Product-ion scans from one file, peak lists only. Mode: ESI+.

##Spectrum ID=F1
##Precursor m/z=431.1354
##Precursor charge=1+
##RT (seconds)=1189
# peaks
57.0691 85, 86.0947 66, 98.9825 65, 100.1106 153, 111.1153 119, 114.9830 135,
129.1010 139, 132.0625 53, 144.9579 72, 159.0054 116, 165.0912 86, 169.0325 140,
171.0043 74, 171.0471 195, 171.1076 119, 173.1237 54, 175.1083 94, 187.0039 999,
201.0867 59, 213.1358 82, 227.0709 55, 236.1191 66, 243.0305 147, 243.0554 117,
243.1337 90, 244.8988 75, 255.0782 86, 256.1060 78, 257.0447 99, 258.9838 56,
294.1209 78, 294.9896 58, 315.0498 951, 316.0566 210, 391.1673 146, 411.1887 73
END

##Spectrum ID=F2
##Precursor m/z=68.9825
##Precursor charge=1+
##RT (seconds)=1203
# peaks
41.0390 999, 42.0343 592, 57.6318 41, 65.9396 35, 65.9660 364
END

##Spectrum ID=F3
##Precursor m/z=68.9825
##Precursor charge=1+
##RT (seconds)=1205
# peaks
41.0028 691, 41.0383 999, 42.0349 230
END

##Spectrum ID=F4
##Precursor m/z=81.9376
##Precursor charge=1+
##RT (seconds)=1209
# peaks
41.0396 999, 53.0417 678, 53.0744 33, 53.9381 144, 54.0348 674, 55.0174 255,
67.0423 434, 67.0711 30, 79.0519 53, 81.9364 338
END

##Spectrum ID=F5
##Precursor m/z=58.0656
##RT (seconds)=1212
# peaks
42.0335 999, 43.0427 271, 56.0501 73, 58.0652 69
END

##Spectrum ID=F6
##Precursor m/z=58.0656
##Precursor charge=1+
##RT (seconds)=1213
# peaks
42.0349 999, 43.0421 599, 58.0653 585
END

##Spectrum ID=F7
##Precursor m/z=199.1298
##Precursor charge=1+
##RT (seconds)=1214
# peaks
54.9863 297, 56.9632 228, 65.9411 202, 67.9335 147, 70.0642 430, 70.9575 420,
72.9401 282, 75.0202 132, 85.0402 913, 86.0954 396, 93.0693 158, 109.0784 194,
109.0925 658, 111.0783 615, 124.9999 251, 136.9902 210, 137.1780 46, 143.0590 137,
149.8652 293, 167.0627 273, 199.1310 999
END

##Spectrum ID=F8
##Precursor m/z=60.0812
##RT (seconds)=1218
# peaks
42.0346 51, 43.0192 153, 44.0504 999, 45.0574 57, 60.0810 255
END

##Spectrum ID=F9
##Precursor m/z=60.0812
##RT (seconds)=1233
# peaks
43.0183 133, 44.0507 999, 45.0572 117, 60.0809 222
END

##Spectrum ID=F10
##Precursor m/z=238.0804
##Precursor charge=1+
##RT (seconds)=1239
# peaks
45.0345 123, 55.0548 222, 71.0716 104, 77.0396 87, 80.0571 301, 82.0390 161,
84.0816 124, 103.0541 137, 106.0684 175, 120.0812 574, 121.0420 122, 121.0747 112,
127.0358 692, 127.0521 252, 131.0728 514, 139.0299 310, 141.0138 69, 144.8674 175,
151.0326 463, 160.0718 105, 161.0809 187, 165.9259 126, 166.0392 242, 167.0241 152,
167.0494 300, 169.0448 941, 174.0323 84, 178.9157 139, 179.0378 102, 190.9730 132,
193.0704 219, 194.0229 236, 194.9988 78, 220.0849 215, 223.0036 86, 238.0816 999
END

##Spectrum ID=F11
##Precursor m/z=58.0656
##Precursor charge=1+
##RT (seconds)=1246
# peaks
42.0343 999, 43.0427 624, 43.1859 57, 58.0660 750
END

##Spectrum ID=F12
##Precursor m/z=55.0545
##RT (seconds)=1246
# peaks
53.9404 489, 54.9378 403, 54.9467 999, 55.0064 417, 55.0526 375
END

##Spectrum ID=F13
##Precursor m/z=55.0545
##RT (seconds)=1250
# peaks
40.0302 999
END

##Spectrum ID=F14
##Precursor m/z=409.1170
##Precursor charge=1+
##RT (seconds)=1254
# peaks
44.0508 477, 65.0199 59, 72.0800 47, 86.0961 45, 107.0826 47, 112.0432 65,
129.1002 123, 155.0777 110, 175.0957 62, 175.1152 45, 181.1075 95, 199.0210 60,
208.1148 70, 225.0947 525, 231.0975 51, 252.1424 48, 258.0392 70, 258.0642 48,
262.1137 50, 290.1030 97, 293.1492 73, 294.0703 63, 296.1317 314, 302.0200 999,
319.1820 76, 320.0311 207, 346.1020 52, 348.0651 274, 363.0702 52, 363.2104 90,
366.0723 171, 382.2135 44, 392.0890 179, 392.4394 45, 397.1762 61, 409.1141 152
END

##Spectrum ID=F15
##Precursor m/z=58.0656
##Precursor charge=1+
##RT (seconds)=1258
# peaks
42.0349 999, 43.0408 563, 43.9522 189, 58.0662 709
END

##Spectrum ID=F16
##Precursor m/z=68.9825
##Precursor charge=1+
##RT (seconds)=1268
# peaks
41.0035 470, 41.0384 850, 42.0347 763, 55.9350 999, 67.0527 118
END

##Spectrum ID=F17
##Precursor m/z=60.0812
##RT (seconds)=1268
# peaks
42.0339 106, 43.0189 665, 44.0500 999, 45.0585 404, 58.0652 67, 60.0806 233
END

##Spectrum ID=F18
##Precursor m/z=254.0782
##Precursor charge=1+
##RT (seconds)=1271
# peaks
70.0663 722, 70.0834 100, 85.1006 759, 87.9605 559, 92.0477 999, 98.0678 151,
110.9867 603, 115.0889 124, 119.9242 533, 125.0064 421, 125.9677 103, 138.0543 395,
157.0577 257, 164.9968 333, 173.0242 101, 176.9111 303, 179.9165 192, 182.0206 96,
190.9776 231, 191.0490 329, 195.1146 275, 197.0323 201, 217.0465 77, 229.0852 408,
236.0820 746, 236.1346 381, 236.9407 112
END

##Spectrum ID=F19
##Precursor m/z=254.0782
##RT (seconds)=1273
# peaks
43.0175 400, 64.0553 456, 65.0393 582, 65.0642 46, 96.9503 38, 118.8693 471,
118.9197 130, 120.0455 345, 123.1146 280, 124.9531 473, 125.0010 208, 126.0536 354,
132.0441 346, 138.0583 301, 150.0638 149, 156.0096 252, 160.0848 490, 166.0809 365,
170.0727 372, 174.0324 348, 182.0401 134, 182.9703 51, 184.8616 586, 190.1182 60,
191.1132 342, 192.1328 349, 194.9684 114, 196.0370 310, 196.1007 82, 208.1361 246,
210.1268 374, 210.1798 160, 211.0902 394, 226.0943 211, 236.0338 999, 250.8122 163
END

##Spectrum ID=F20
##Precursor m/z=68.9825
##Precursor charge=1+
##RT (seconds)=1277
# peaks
40.4942 449, 41.0387 940, 42.0344 999, 42.0464 593, 42.0688 56, 42.1770 66,
48.4807 476, 48.6529 44
END

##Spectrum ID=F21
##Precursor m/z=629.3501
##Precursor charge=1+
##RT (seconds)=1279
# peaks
53.0766 47, 70.0667 196, 86.0609 71, 156.0746 61, 157.1323 106, 185.1244 93,
211.1433 281, 215.1388 207, 217.0799 89, 249.1119 143, 282.1771 213, 310.1733 187,
338.1736 48, 340.1844 374, 345.9858 89, 348.1659 49, 371.1704 39, 395.2636 100,
409.0569 55, 445.2245 999, 446.2336 409, 453.1941 73, 459.7003 69, 479.2567 117,
498.4171 65, 500.2495 61, 501.2531 78, 521.1034 41, 525.3077 60, 538.8765 40,
546.8889 84, 570.7465 74, 601.0366 82, 612.2964 80, 617.1643 143, 629.3534 210
END

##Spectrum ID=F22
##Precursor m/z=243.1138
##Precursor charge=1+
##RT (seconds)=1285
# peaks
55.0534 59, 56.9664 106, 68.0485 39, 69.0707 297, 70.0640 156, 74.9313 241,
76.9974 152, 86.0972 277, 91.0533 457, 96.0435 243, 98.0613 85, 113.1057 163,
122.9180 66, 124.9348 61, 134.0906 55, 136.0999 58, 137.0266 84, 151.0502 65,
152.0592 543, 160.1112 999, 166.8724 40, 168.0779 115, 170.0952 384, 178.9839 136,
180.9770 60, 186.0930 37, 187.1207 974, 188.1246 73, 197.1104 61, 198.0898 159,
215.1167 33, 219.9455 42, 225.1624 33, 226.0855 175, 243.1111 267
END

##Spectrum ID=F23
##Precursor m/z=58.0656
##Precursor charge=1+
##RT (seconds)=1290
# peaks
42.0341 412, 43.0425 999, 56.0498 182, 58.0642 370
END

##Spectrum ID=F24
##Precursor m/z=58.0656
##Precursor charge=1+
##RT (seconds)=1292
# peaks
42.0336 866, 58.0657 999
END

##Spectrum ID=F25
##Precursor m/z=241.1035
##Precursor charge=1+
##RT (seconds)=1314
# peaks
55.0556 150, 55.9339 153, 70.0690 385, 79.0549 999, 79.0921 46, 95.0706 108,
97.9678 270, 99.0453 297, 107.0845 723, 109.0500 201, 113.0400 696, 113.0870 37,
115.0731 592, 121.1006 129, 123.0076 358, 125.0006 350, 126.1111 80, 135.0773 440,
146.0792 455, 155.0677 134, 164.8733 256, 164.9960 72, 165.1028 126, 166.8890 381,
166.9824 333, 176.9065 134, 181.0709 283, 185.0366 139, 197.0411 289, 205.9714 76,
207.0412 155, 223.1288 166
END

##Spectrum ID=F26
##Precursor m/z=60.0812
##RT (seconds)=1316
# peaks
41.9902 60, 42.0345 213, 43.0192 310, 44.0132 100, 44.0228 90, 44.0502 999,
45.0574 227, 60.0822 196
END

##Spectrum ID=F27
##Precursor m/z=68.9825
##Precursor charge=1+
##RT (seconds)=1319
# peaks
41.0019 240, 41.0390 999, 42.0354 482, 53.0386 107
END

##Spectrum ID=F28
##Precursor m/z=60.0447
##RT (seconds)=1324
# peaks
42.0342 378, 43.0186 450, 43.0289 229, 43.0419 58, 43.9549 49, 44.0503 999,
45.0580 319
END

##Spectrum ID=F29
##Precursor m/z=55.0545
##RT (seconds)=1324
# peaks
53.9386 999, 53.9863 105, 54.9377 677, 54.9465 681, 54.9679 42, 55.0917 70,
55.3204 98
END

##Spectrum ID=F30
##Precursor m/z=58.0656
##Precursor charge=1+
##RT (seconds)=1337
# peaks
42.0344 645, 43.0423 176, 43.1862 38, 43.4283 27, 43.9532 98, 44.0496 66,
58.0657 999
END

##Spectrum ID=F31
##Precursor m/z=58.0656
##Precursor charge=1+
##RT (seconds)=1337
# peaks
42.0340 442, 43.0424 999, 44.0499 236, 58.0657 839
END

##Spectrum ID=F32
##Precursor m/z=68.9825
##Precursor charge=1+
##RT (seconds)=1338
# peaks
41.0405 814, 42.0348 999
END

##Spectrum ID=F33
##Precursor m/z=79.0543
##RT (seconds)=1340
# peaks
51.0234 639, 60.9742 64, 60.9856 197, 77.0395 999, 79.0520 40
END

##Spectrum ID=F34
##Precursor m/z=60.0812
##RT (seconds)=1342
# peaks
42.0348 107, 43.0186 471, 44.0503 999, 45.0575 330
END

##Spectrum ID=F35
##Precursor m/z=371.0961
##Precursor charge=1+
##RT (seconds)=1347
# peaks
45.0345 121, 73.0276 38, 85.0287 137, 86.0978 106, 89.0591 32, 113.0219 38,
129.1004 75, 141.0197 40, 147.1129 32, 163.0387 999, 164.0390 51, 176.1497 31,
195.0995 75, 250.1513 43, 252.9285 46, 258.0711 36, 279.0279 34, 280.9980 43
END

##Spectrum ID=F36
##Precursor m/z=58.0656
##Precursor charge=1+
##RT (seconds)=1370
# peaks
42.0342 999, 43.0425 189, 43.9526 107, 56.0505 195, 58.0659 432
END

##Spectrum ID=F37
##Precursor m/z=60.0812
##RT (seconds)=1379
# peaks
43.0178 90, 44.0505 999, 45.0573 163, 60.0810 257
END

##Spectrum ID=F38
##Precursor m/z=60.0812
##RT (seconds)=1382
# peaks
43.0187 452, 44.0148 110, 44.0499 999, 45.0576 414, 60.0814 645
END

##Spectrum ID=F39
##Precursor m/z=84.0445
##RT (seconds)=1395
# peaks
41.0395 813, 41.0643 37, 42.0412 97, 51.9407 999, 54.9368 82, 55.0549 833,
55.0832 49, 55.9344 628, 55.9442 407, 56.0480 259, 56.9422 382, 67.0528 187,
67.9357 305, 84.0434 435
END

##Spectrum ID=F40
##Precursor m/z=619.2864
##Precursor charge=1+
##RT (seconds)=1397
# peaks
72.0816 17, 140.0830 26, 184.9958 13, 225.1192 27, 233.1266 34, 275.1615 30,
281.1111 24, 383.1903 32, 409.1413 38, 441.9760 21, 443.2513 282, 444.2573 16,
452.2185 15, 457.0931 28, 460.0723 12, 461.0233 11, 478.9438 15, 505.2091 19,
514.7489 29, 529.1383 16, 530.7896 22, 531.2845 33, 541.7753 18, 548.5243 13,
557.1594 20, 580.3479 15, 582.0140 38, 593.2977 41, 596.2635 20, 601.7968 48,
610.8020 40, 611.3052 79, 611.7767 24, 612.5950 18, 613.7149 53, 619.2833 999
END

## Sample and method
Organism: Homo sapiens
MS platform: 6545 Q-TOF LC/MS
Dataset: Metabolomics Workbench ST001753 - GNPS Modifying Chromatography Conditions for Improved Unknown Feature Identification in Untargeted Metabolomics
